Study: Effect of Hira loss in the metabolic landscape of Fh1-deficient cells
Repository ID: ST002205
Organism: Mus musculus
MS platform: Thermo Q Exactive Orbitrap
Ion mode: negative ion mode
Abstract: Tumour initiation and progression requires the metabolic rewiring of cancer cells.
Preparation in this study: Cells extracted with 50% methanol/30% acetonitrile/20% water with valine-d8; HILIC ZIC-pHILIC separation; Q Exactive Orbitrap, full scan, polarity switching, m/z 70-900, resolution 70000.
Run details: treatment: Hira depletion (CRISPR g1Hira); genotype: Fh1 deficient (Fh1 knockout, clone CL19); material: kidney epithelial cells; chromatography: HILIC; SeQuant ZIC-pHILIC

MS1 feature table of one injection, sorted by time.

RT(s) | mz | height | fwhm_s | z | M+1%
416 | 470.084 | 2.1e5 | 18 | - | -
416 | 279.039 | 1.2e5 | 29 | - | -
416 | 215.016 | 1.0e5 | 18 | - | -
416 | 215.114 | 9.0e4 | 16 | - | -
417 | 205.053 | 3.7e5 | 24 | - | -
417 | 420.182 | 1.2e5 | 15 | - | -
417 | 242.104 | 1.1e5 | 44 | - | -
417 | 187.042 | 9.4e4 | 6 | - | -
417 | 437.989 | 9.0e4 | 12 | - | -
419 | 318.011 | 7.1e5 | 20 | - | -
419 | 245.044 | 4.9e5 | 28 | - | -
419 | 438.985 | 3.4e5 | 22 | 1 | 19
419 | 329.153 | 3.1e5 | 35 | - | -
419 | 241.030 | 2.3e5 | 14 | - | -
419 | 419.012 | 1.8e5 | 42 | - | -
419 | 273.102 | 1.7e5 | 34 | - | -
419 | 383.123 | 1.4e5 | 13 | - | -
419 | 287.053 | 1.4e5 | 17 | - | -
419 | 303.086 | 1.1e5 | 22 | - | -
419 | 204.056 | 1.1e5 | 14 | - | -
420 | 284.031 | 2.1e5 | 10 | - | -
420 | 327.109 | 9.4e4 | 20 | - | -
420 | 279.099 | 9.2e4 | 9 | - | -
421 | 418.185 | 3.5e5 | 34 | - | -
421 | 246.110 | 2.5e5 | 17 | - | -
421 | 205.083 | 1.5e5 | 32 | - | -
421 | 201.089 | 1.3e5 | 16 | - | -
421 | 211.040 | 7.9e4 | 15 | - | -
422 | 391.155 | 2.8e5 | 16 | 1 | 24
422 | 294.180 | 1.4e5 | 38 | - | -
422 | 347.139 | 1.3e5 | 16 | - | -
422 | 464.982 | 1.2e5 | 12 | - | -
422 | 270.899 | 1.0e5 | 23 | - | -
422 | 344.151 | 8.7e4 | 21 | - | -
422 | 387.004 | 8.4e4 | 9 | - | -
423 | 238.026 | 4.2e5 | 19 | - | -
423 | 449.114 | 3.6e5 | 20 | 1 | 18
423 | 178.055 | 1.4e5 | 49 | - | -
423 | 364.133 | 8.4e4 | 18 | - | -
423 | 195.051 | 7.6e4 | 13 | - | -
423 | 351.146 | 7.6e4 | 7 | - | -
424 | 196.075 | 7.7e5 | 16 | - | -
424 | 218.041 | 4.6e5 | 17 | - | -
424 | 419.178 | 4.3e5 | 38 | - | -
424 | 268.902 | 3.0e5 | 23 | - | -
424 | 233.925 | 1.9e5 | 22 | - | -
424 | 289.909 | 1.8e5 | 23 | - | -
424 | 328.169 | 1.5e5 | 20 | - | -
424 | 173.958 | 1.4e5 | 27 | - | -
424 | 325.156 | 1.1e5 | 15 | - | -
424 | 366.887 | 1.0e5 | 23 | - | -
424 | 377.149 | 9.5e4 | 8 | - | -
424 | 232.094 | 9.1e4 | 10 | - | -
424 | 127.052 | 8.6e4 | 17 | - | -
424 | 203.023 | 8.2e4 | 14 | - | -
424 | 174.955 | 8.0e4 | 23 | - | -
426 | 216.044 | 9.7e5 | 15 | - | -
426 | 146.083 | 5.7e5 | 16 | - | -
426 | 306.077 | 5.3e5 | 27 | - | -
426 | 287.912 | 4.4e5 | 22 | - | -
426 | 329.923 | 3.9e5 | 26 | - | -
426 | 226.109 | 2.7e5 | 41 | - | -
426 | 198.072 | 2.5e5 | 16 | - | -
426 | 364.890 | 2.3e5 | 21 | - | -
426 | 250.051 | 2.0e5 | 59 | - | -
426 | 145.062 | 2.0e5 | 20 | - | -
426 | 390.887 | 1.6e5 | 20 | 1 | 30
426 | 290.906 | 1.2e5 | 15 | - | -
426 | 240.023 | 1.2e5 | 15 | - | -
426 | 163.040 | 1.1e5 | 22 | - | -
426 | 239.004 | 1.1e5 | 36 | - | -
426 | 252.066 | 1.1e5 | 25 | - | -
426 | 311.169 | 9.6e4 | 23 | - | -
426 | 438.170 | 8.8e4 | 8 | - | -
426 | 181.029 | 8.7e4 | 13 | - | -
426 | 361.975 | 8.2e4 | 24 | - | -
426 | 212.936 | 8.2e4 | 21 | - | -
427 | 172.958 | 1.0e6 | 32 | - | -
427 | 174.947 | 8.0e5 | 21 | - | -
427 | 332.917 | 6.0e5 | 28 | 1 | 17
427 | 205.075 | 3.8e5 | 23 | - | -
427 | 212.929 | 3.5e5 | 21 | - | -
427 | 304.017 | 3.2e5 | 52 | - | -
427 | 188.093 | 2.0e5 | 22 | - | -
427 | 207.072 | 1.6e5 | 17 | - | -
427 | 451.111 | 1.3e5 | 25 | - | -
427 | 517.102 | 1.2e5 | 17 | - | -
427 | 168.078 | 1.2e5 | 19 | - | -
427 | 275.936 | 1.1e5 | 26 | - | -
427 | 310.903 | 9.6e4 | 20 | - | -
427 | 575.060 | 8.4e4 | 14 | - | -
427 | 292.892 | 8.1e4 | 17 | - | -
427 | 242.115 | 7.9e4 | 15 | - | -
428 | 314.906 | 7.7e5 | 26 | - | -
428 | 119.035 | 6.2e5 | 14 | - | -
428 | 336.899 | 5.0e5 | 22 | - | -
428 | 154.948 | 2.3e5 | 30 | - | -
428 | 134.944 | 2.2e5 | 21 | - | -
428 | 234.922 | 1.2e5 | 28 | - | -
428 | 338.896 | 8.0e4 | 14 | - | -
428 | 162.843 | 7.6e4 | 17 | - | -
429 | 94.925 | 9.9e5 | 15 | - | -
429 | 254.939 | 3.2e5 | 27 | - | -
429 | 251.946 | 2.1e5 | 27 | - | -
429 | 184.109 | 1.6e5 | 21 | - | -
429 | 515.105 | 1.5e5 | 45 | - | -
429 | 96.967 | 1.2e5 | 6 | - | -
430 | 252.942 | 8.3e5 | 27 | - | -
430 | 132.947 | 7.1e5 | 24 | - | -
430 | 234.931 | 3.9e5 | 26 | - | -
430 | 78.959 | 2.1e5 | 26 | - | -
430 | 253.942 | 1.6e5 | 26 | - | -
430 | 335.903 | 1.4e5 | 20 | - | -
430 | 315.906 | 1.3e5 | 24 | - | -
430 | 235.932 | 8.0e4 | 23 | - | -
430 | 79.956 | 8.0e4 | 8 | - | -
430 | 307.081 | 7.6e4 | 16 | - | -
431 | 331.920 | 3.9e5 | 24 | - | -
431 | 396.866 | 1.3e5 | 10 | - | -
431 | 337.899 | 1.3e5 | 21 | - | -
431 | 363.972 | 1.0e5 | 24 | - | -
431 | 302.929 | 9.8e4 | 13 | - | -
431 | 346.880 | 8.0e4 | 10 | - | -
433 | 311.913 | 4.4e5 | 26 | - | -
433 | 276.932 | 3.5e5 | 27 | - | -
433 | 306.014 | 2.3e5 | 50 | - | -
433 | 233.935 | 1.5e5 | 13 | - | -
433 | 236.928 | 1.5e5 | 29 | - | -
433 | 356.916 | 1.1e5 | 19 | - | -
433 | 106.041 | 1.0e5 | 24 | - | -
433 | 148.044 | 8.7e4 | 37 | - | -
434 | 258.922 | 5.6e5 | 27 | - | -
434 | 346.892 | 1.6e5 | 49 | - | -
434 | 257.925 | 1.4e5 | 27 | - | -
434 | 380.906 | 1.2e5 | 17 | - | -
434 | 440.873 | 1.0e5 | 13 | - | -
434 | 259.921 | 9.1e4 | 27 | - | -
434 | 108.902 | 8.9e4 | 30 | - | -
434 | 277.932 | 8.3e4 | 10 | - | -
434 | 140.011 | 7.9e4 | 23 | - | -
435 | 289.070 | 2.0e5 | 20 | - | -
435 | 414.877 | 7.6e4 | 16 | - | -
436 | 193.014 | 2.6e5 | 14 | - | -
436 | 195.011 | 1.0e5 | 13 | - | -
436 | 239.130 | 8.6e4 | 51 | - | -
437 | 114.031 | 2.5e5 | 13 | - | -
437 | 200.952 | 9.3e4 | 19 | - | -
440 | 199.954 | 1.2e5 | 28 | - | -
441 | 197.958 | 2.7e5 | 28 | - | -
441 | 128.892 | 1.0e5 | 33 | - | -
442 | 406.903 | 1.2e5 | 29 | - | -
443 | 130.889 | 1.3e5 | 23 | - | -
443 | 83.025 | 1.2e5 | 17 | - | -
444 | 75.009 | 8.5e5 | 16 | - | -
446 | 158.082 | 9.1e5 | 15 | - | -
448 | 137.025 | 1.9e5 | 59 | - | -
448 | 127.015 | 8.8e4 | 31 | - | -
449 | 129.028 | 1.1e5 | 13 | - | -
449 | 362.027 | 7.6e4 | 7 | - | -
451 | 143.035 | 1.0e6 | 30 | - | -
451 | 146.046 | 6.8e5 | 12 | - | -
451 | 128.072 | 1.1e5 | 21 | - | -
452 | 75.009 | 9.2e5 | 20 | - | -
452 | 152.036 | 4.2e5 | 65 | - | -
453 | 217.038 | 3.3e5 | 8 | - | -
453 | 217.058 | 2.4e5 | 22 | - | -
455 | 207.068 | 9.8e5 | 23 | 1 | 7
455 | 206.072 | 2.3e5 | 24 | - | -
456 | 370.141 | 1.7e5 | 12 | - | -
456 | 133.014 | 1.0e5 | 15 | - | -
457 | 129.038 | 6.9e5 | 5 | 1 | 14
457 | 371.137 | 4.2e5 | 15 | 1 | 15
457 | 154.051 | 1.3e5 | 20 | - | -
458 | 129.020 | 5.1e5 | 22 | - | -
458 | 286.047 | 1.6e5 | 27 | - | -
458 | 243.045 | 1.1e5 | 20 | - | -
458 | 134.061 | 9.5e4 | 10 | - | -
459 | 96.973 | 1.6e5 | 26 | - | -
459 | 267.035 | 1.3e5 | 19 | - | -
459 | 212.093 | 7.9e4 | 12 | - | -
459 | 288.878 | 7.7e4 | 22 | - | -
460 | 142.051 | 7.8e5 | 23 | - | -
462 | 195.976 | 8.3e5 | 9 | - | -
462 | 142.973 | 8.0e5 | 16 | - | -
462 | 102.020 | 7.9e5 | 15 | - | -
462 | 140.976 | 7.5e5 | 19 | - | -
462 | 193.979 | 6.3e5 | 15 | - | -
462 | 70.946 | 5.4e5 | 19 | - | -
462 | 87.973 | 4.1e5 | 21 | - | -
462 | 197.023 | 3.9e5 | 35 | - | -
462 | 301.983 | 3.3e5 | 14 | - | -
462 | 248.980 | 2.9e5 | 19 | - | -
462 | 250.977 | 2.7e5 | 5 | - | -
462 | 246.983 | 2.1e5 | 10 | - | -
462 | 409.987 | 2.1e5 | 6 | - | -
462 | 299.986 | 2.0e5 | 6 | - | -
462 | 133.014 | 1.5e5 | 7 | - | -
462 | 305.977 | 1.4e5 | 9 | - | -
462 | 199.020 | 1.1e5 | 41 | - | -
462 | 170.046 | 1.1e5 | 28 | - | -
462 | 149.025 | 8.0e4 | 12 | - | -
463 | 133.047 | 1.7e5 | 16 | - | -
463 | 158.046 | 1.7e5 | 35 | - | -
463 | 165.019 | 1.7e5 | 21 | - | -
464 | 172.062 | 2.5e5 | 41 | - | -
464 | 129.028 | 2.4e5 | 20 | - | -
464 | 128.031 | 1.2e5 | 16 | - | -
464 | 176.057 | 1.0e5 | 16 | - | -
464 | 328.485 | 7.9e4 | 10 | - | -
465 | 144.030 | 2.9e5 | 36 | - | -
465 | 128.040 | 1.2e5 | 13 | - | -
465 | 330.482 | 8.2e4 | 10 | - | -
465 | 147.049 | 8.1e4 | 14 | - | -
466 | 144.067 | 6.6e5 | 43 | - | -
466 | 197.973 | 4.3e5 | 14 | - | -
466 | 89.970 | 3.2e5 | 9 | - | -
466 | 184.086 | 3.0e5 | 29 | - | -
466 | 198.078 | 2.5e5 | 34 | - | -
466 | 303.980 | 2.5e5 | 9 | - | -
466 | 98.974 | 2.1e5 | 34 | - | -
466 | 354.986 | 1.5e5 | 9 | - | -
466 | 156.031 | 1.4e5 | 31 | - | -
466 | 161.065 | 1.0e5 | 20 | - | -
466 | 185.059 | 9.4e4 | 15 | - | -
466 | 121.033 | 9.1e4 | 13 | - | -
466 | 172.098 | 8.9e4 | 51 | - | -
467 | 215.010 | 2.2e5 | 73 | - | -
467 | 144.970 | 2.1e5 | 20 | - | -
467 | 112.999 | 2.1e5 | 30 | - | -
467 | 99.970 | 1.1e5 | 23 | - | -
467 | 134.054 | 1.1e5 | 23 | - | -
467 | 134.049 | 9.2e4 | 8 | - | -
467 | 329.484 | 8.2e4 | 7 | - | -
467 | 103.004 | 8.0e4 | 7 | - | -
467 | 179.047 | 7.6e4 | 19 | - | -
469 | 140.036 | 4.1e5 | 44 | - | -
469 | 164.012 | 2.8e5 | 20 | - | -
469 | 133.047 | 2.2e5 | 10 | - | -
469 | 129.029 | 2.1e5 | 8 | - | -
469 | 167.006 | 1.7e5 | 19 | - | -
469 | 144.039 | 9.8e4 | 48 | - | -
470 | 165.009 | 5.0e5 | 21 | - | -
470 | 206.083 | 3.3e5 | 31 | - | -
470 | 218.104 | 3.1e5 | 34 | - | -
470 | 133.014 | 2.5e5 | 12 | - | -
470 | 135.057 | 2.1e5 | 23 | - | -
470 | 166.009 | 1.4e5 | 12 | - | -
470 | 211.109 | 1.0e5 | 27 | - | -
470 | 177.041 | 9.7e4 | 7 | - | -
470 | 462.990 | 8.2e4 | 13 | - | -
471 | 197.093 | 6.4e5 | 26 | - | -
471 | 72.943 | 5.5e5 | 21 | - | -
471 | 187.098 | 1.8e5 | 27 | - | -
471 | 171.026 | 1.5e5 | 15 | - | -
471 | 167.046 | 1.4e5 | 32 | - | -
471 | 286.881 | 1.3e5 | 23 | - | -
471 | 125.947 | 1.2e5 | 19 | - | -
471 | 195.078 | 1.0e5 | 39 | - | -
472 | 115.004 | 9.0e5 | 21 | - | -
472 | 142.051 | 8.6e5 | 19 | 1 | 7
472 | 169.029 | 3.9e5 | 20 | - | -
472 | 132.030 | 3.3e5 | 27 | - | -
472 | 178.051 | 3.1e5 | 31 | - | -
472 | 112.986 | 2.7e5 | 23 | - | -
472 | 143.048 | 2.1e5 | 36 | - | -
472 | 190.072 | 1.4e5 | 14 | - | -
472 | 74.940 | 1.4e5 | 15 | - | -
472 | 168.031 | 1.2e5 | 20 | - | -
472 | 152.117 | 1.1e5 | 8 | - | -
472 | 182.046 | 9.8e4 | 14 | - | -
472 | 108.046 | 8.8e4 | 15 | - | -
473 | 145.051 | 4.1e5 | 42 | - | -
473 | 106.023 | 2.2e5 | 21 | - | -
473 | 173.082 | 1.8e5 | 46 | - | -
473 | 197.958 | 1.5e5 | 15 | - | -
473 | 153.031 | 1.4e5 | 35 | - | -
473 | 234.931 | 1.3e5 | 13 | - | -
473 | 251.946 | 1.0e5 | 13 | - | -
473 | 253.942 | 1.0e5 | 3 | - | -
473 | 406.904 | 8.6e4 | 5 | - | -
474 | 174.947 | 9.4e5 | 5 | - | -
474 | 232.925 | 8.5e5 | 5 | - | -
474 | 130.051 | 8.3e5 | 51 | - | -
474 | 312.909 | 8.0e5 | 6 | 1 | 18
474 | 132.947 | 6.8e5 | 5 | - | -
474 | 330.920 | 6.7e5 | 7 | - | -
474 | 139.985 | 3.6e5 | 5 | - | -
474 | 332.917 | 3.3e5 | 6 | - | -
474 | 304.017 | 3.3e5 | 6 | - | -
474 | 287.912 | 3.0e5 | 7 | - | -
474 | 306.014 | 2.6e5 | 6 | - | -
474 | 170.102 | 2.5e5 | 8 | - | -
474 | 258.922 | 2.5e5 | 14 | - | -
474 | 134.944 | 2.2e5 | 3 | - | -
474 | 336.899 | 2.1e5 | 6 | - | -
474 | 311.913 | 2.0e5 | 3 | - | -
474 | 206.072 | 1.9e5 | 5 | - | -
474 | 515.105 | 1.8e5 | 5 | - | -
474 | 112.041 | 1.6e5 | 48 | - | -
474 | 329.923 | 1.5e5 | 5 | - | -
474 | 202.084 | 1.5e5 | 7 | - | -
474 | 340.092 | 1.4e5 | 6 | - | -
474 | 276.932 | 1.3e5 | 9 | - | -
474 | 292.073 | 1.2e5 | 9 | - | -
474 | 103.040 | 1.1e5 | 56 | - | -
475 | 209.935 | 9.7e5 | 5 | - | -
475 | 288.910 | 9.1e5 | 5 | - | -
475 | 173.093 | 8.6e5 | 12 | - | -
475 | 363.024 | 8.5e5 | 7 | - | -
475 | 162.041 | 7.9e5 | 7 | - | -
475 | 165.041 | 7.8e5 | 214 | - | -
475 | 211.932 | 4.1e5 | 5 | - | -
475 | 170.083 | 3.7e5 | 62 | - | -
475 | 156.067 | 3.5e5 | 93 | - | -
475 | 247.041 | 3.4e5 | 7 | - | -
475 | 152.872 | 3.4e5 | 6 | - | -
475 | 175.073 | 3.3e5 | 6 | - | -
475 | 111.020 | 2.8e5 | 10 | - | -
475 | 457.146 | 2.6e5 | 9 | - | -
475 | 268.902 | 2.3e5 | 6 | - | -
475 | 188.093 | 2.2e5 | 7 | - | -
475 | 290.089 | 2.1e5 | 6 | - | -
475 | 362.027 | 2.0e5 | 6 | - | -
475 | 99.009 | 2.0e5 | 46 | - | -
475 | 212.929 | 1.9e5 | 8 | - | -
475 | 259.131 | 1.8e5 | 8 | - | -
475 | 252.067 | 1.8e5 | 7 | - | -
475 | 232.094 | 1.4e5 | 6 | - | -
475 | 241.095 | 1.3e5 | 5 | - | -
475 | 441.001 | 1.1e5 | 21 | - | -
475 | 117.056 | 9.4e4 | 49 | - | -
475 | 99.021 | 9.3e4 | 12 | - | -
475 | 82.030 | 8.9e4 | 36 | - | -
475 | 126.020 | 8.8e4 | 40 | - | -
475 | 230.076 | 8.4e4 | 7 | - | -
475 | 198.097 | 8.0e4 | 16 | - | -
477 | 87.009 | 9.1e5 | 89 | - | -
477 | 417.181 | 8.9e5 | 7 | 1 | 23
477 | 134.865 | 8.0e5 | 12 | - | -
477 | 154.037 | 7.8e5 | 16 | - | -
477 | 370.141 | 7.3e5 | 8 | - | -
477 | 136.863 | 3.8e5 | 10 | - | -
477 | 176.844 | 3.4e5 | 31 | - | -
477 | 137.036 | 3.1e5 | 28 | - | -
477 | 329.153 | 2.7e5 | 6 | - | -
477 | 154.869 | 2.4e5 | 6 | - | -
477 | 181.062 | 2.4e5 | 39 | - | -
477 | 197.808 | 2.0e5 | 8 | - | -
477 | 226.109 | 2.0e5 | 63 | - | -
477 | 239.093 | 1.9e5 | 65 | - | -
477 | 386.183 | 1.9e5 | 6 | - | -
477 | 130.957 | 1.7e5 | 5 | - | -
477 | 113.061 | 1.7e5 | 74 | - | -
477 | 199.098 | 1.5e5 | 57 | - | -
477 | 233.078 | 1.5e5 | 6 | - | -
477 | 191.056 | 1.5e5 | 7 | - | -
477 | 136.033 | 1.4e5 | 6 | - | -
477 | 137.892 | 1.3e5 | 6 | - | -
477 | 126.905 | 1.3e5 | 28 | - | -
477 | 168.067 | 1.3e5 | 21 | - | -
477 | 186.078 | 1.3e5 | 31 | - | -
477 | 279.039 | 1.0e5 | 5 | - | -
477 | 294.180 | 1.0e5 | 12 | - | -
477 | 185.119 | 9.8e4 | 14 | - | -
477 | 261.056 | 9.4e4 | 8 | - | -
477 | 260.130 | 9.0e4 | 37 | - | -
477 | 459.143 | 8.5e4 | 6 | - | -
477 | 271.083 | 7.6e4 | 12 | - | -
478 | 167.837 | 9.0e5 | 9 | - | -
478 | 170.834 | 7.6e5 | 14 | - | -
478 | 181.029 | 7.0e5 | 13 | - | -
478 | 171.832 | 6.1e5 | 8 | - | -
478 | 73.029 | 5.4e5 | 152 | - | -
478 | 211.002 | 5.3e5 | 10 | - | -
478 | 168.837 | 4.9e5 | 14 | - | -
478 | 139.051 | 4.4e5 | 62 | - | -
478 | 135.895 | 4.4e5 | 6 | - | -
478 | 260.998 | 4.0e5 | 12 | - | -
478 | 262.996 | 3.9e5 | 10 | - | -
478 | 172.830 | 3.9e5 | 14 | - | -
478 | 141.020 | 2.4e5 | 64 | - | -
478 | 180.841 | 2.1e5 | 21 | - | -
478 | 195.811 | 1.8e5 | 7 | - | -
478 | 100.041 | 1.4e5 | 49 | - | -
478 | 123.020 | 1.4e5 | 24 | - | -
478 | 178.840 | 1.4e5 | 17 | - | -
478 | 102.038 | 1.4e5 | 46 | - | -
478 | 127.026 | 1.3e5 | 14 | - | -
478 | 324.099 | 1.3e5 | 6 | - | -
478 | 199.805 | 1.2e5 | 7 | - | -
478 | 166.061 | 1.0e5 | 9 | - | -
478 | 175.061 | 1.0e5 | 35 | - | -
479 | 130.088 | 7.4e5 | 194 | 1 | 9
479 | 325.095 | 4.7e5 | 7 | - | -
479 | 199.171 | 3.0e5 | 527 | - | -
479 | 281.249 | 2.9e5 | 54 | 1 | 23
479 | 157.087 | 2.7e5 | 113 | - | -
479 | 178.844 | 1.9e5 | 64 | - | -
479 | 224.013 | 1.5e5 | 6 | - | -
479 | 151.051 | 1.0e5 | 31 | - | -
